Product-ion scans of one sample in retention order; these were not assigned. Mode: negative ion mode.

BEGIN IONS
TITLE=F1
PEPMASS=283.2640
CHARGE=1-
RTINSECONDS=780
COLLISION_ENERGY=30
201.0248 1
227.0460 1
283.2643 100
END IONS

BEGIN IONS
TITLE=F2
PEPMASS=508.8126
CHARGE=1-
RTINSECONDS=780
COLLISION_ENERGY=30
293.1944 1
412.8254 4
490.8018 37
508.8125 100
END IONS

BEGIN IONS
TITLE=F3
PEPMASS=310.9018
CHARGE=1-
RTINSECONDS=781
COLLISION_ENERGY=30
232.9244 3
274.8807 100
292.8913 57
END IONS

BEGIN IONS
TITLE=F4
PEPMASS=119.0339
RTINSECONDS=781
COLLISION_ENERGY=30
57.0704 59
59.0127 100
END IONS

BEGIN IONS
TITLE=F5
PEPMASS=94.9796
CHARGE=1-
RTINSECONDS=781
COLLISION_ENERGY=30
76.9689 100
94.9795 28
END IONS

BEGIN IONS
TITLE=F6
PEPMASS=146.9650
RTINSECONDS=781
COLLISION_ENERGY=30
53.3017 3
59.4165 2
61.9873 100
62.6630 2
64.6250 2
77.5142 3
77.6672 3
78.2667 3
82.6128 2
84.3017 2
86.1062 3
126.6026 3
END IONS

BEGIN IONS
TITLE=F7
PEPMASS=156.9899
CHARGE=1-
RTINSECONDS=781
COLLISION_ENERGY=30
59.0127 100
61.0170 3
END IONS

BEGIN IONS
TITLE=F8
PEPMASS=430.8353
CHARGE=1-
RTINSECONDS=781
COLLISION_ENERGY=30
412.8249 100
END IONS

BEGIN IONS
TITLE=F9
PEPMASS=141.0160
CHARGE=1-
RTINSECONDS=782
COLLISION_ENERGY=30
59.0127 100
66.3680 4
79.1290 4
121.1159 5
134.3849 4
END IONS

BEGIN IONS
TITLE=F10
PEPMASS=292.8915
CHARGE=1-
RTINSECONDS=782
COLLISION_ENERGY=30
232.9243 22
274.8807 100
292.8913 24
END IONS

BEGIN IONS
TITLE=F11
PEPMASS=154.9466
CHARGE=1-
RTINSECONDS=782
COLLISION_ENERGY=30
59.0128 100
136.9358 3
154.9465 30
END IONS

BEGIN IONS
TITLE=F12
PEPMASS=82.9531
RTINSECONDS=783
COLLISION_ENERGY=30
66.9582 4
82.9532 100
END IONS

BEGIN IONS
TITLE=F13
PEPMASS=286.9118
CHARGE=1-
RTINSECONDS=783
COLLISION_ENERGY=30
232.9243 100
END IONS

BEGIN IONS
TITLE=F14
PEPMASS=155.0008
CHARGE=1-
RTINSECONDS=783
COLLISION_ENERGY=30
58.9834 3
59.0128 100
136.9358 3
END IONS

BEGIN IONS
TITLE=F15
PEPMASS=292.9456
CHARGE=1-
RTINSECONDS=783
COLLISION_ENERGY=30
232.9244 24
274.8809 100
END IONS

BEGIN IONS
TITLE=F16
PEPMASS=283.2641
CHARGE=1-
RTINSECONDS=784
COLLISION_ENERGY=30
201.0250 1
283.2640 100
END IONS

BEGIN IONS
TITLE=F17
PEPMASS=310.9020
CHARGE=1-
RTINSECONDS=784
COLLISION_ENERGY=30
232.9243 2
274.8809 100
292.8915 56
END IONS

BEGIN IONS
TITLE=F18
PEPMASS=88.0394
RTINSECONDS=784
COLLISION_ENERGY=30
87.9852 1
88.0031 1
88.0393 100
END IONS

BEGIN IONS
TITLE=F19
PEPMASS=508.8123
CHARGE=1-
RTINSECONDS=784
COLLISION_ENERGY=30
412.8260 4
490.8017 37
508.8125 100
END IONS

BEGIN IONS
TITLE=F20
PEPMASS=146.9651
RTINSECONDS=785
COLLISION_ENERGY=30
50.2744 2
59.1153 2
61.9872 100
62.8450 2
67.8910 2
72.5379 2
95.6895 2
143.3330 2
146.9645 3
END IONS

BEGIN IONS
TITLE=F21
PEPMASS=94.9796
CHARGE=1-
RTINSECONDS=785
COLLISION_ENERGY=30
76.9690 100
94.9796 28
END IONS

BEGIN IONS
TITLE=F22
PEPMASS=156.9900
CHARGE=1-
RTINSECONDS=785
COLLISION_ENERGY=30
59.0128 100
61.0170 3
END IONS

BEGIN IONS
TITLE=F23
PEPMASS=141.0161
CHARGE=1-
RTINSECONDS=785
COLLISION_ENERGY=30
53.9781 3
59.0127 100
116.1077 4
118.9208 4
123.0709 4
133.1190 4
END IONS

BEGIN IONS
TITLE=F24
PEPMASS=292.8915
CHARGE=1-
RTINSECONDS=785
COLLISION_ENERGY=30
232.9244 22
274.8808 100
292.8914 23
END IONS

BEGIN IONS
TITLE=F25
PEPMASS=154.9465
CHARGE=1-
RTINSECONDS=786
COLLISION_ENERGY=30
59.0127 100
136.9358 3
154.9465 30
END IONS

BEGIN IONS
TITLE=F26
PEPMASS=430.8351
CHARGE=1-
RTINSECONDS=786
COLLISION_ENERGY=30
412.8248 100
END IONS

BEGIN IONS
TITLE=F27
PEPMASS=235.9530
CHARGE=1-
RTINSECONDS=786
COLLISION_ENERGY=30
61.9872 100
217.9096 4
END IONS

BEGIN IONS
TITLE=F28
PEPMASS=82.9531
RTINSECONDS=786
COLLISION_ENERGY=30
66.9582 4
82.9531 100
END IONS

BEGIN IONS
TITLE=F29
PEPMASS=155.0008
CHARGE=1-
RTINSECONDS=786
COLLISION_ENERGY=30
58.9834 2
59.0127 100
136.9359 3
END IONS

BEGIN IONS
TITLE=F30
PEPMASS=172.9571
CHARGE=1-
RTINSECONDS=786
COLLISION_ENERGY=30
154.9465 100
172.9571 13
END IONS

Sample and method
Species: Mus musculus
Mass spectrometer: Thermo Q Exactive HF-X Orbitrap
Preparation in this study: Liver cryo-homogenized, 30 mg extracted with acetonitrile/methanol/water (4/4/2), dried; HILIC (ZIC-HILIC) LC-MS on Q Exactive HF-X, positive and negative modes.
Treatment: fed (control)
Method: HILIC negative mode
Genotype: wild type
Extract: acetonitrile/methanol/water 4/4/2
Material: Liver
Study: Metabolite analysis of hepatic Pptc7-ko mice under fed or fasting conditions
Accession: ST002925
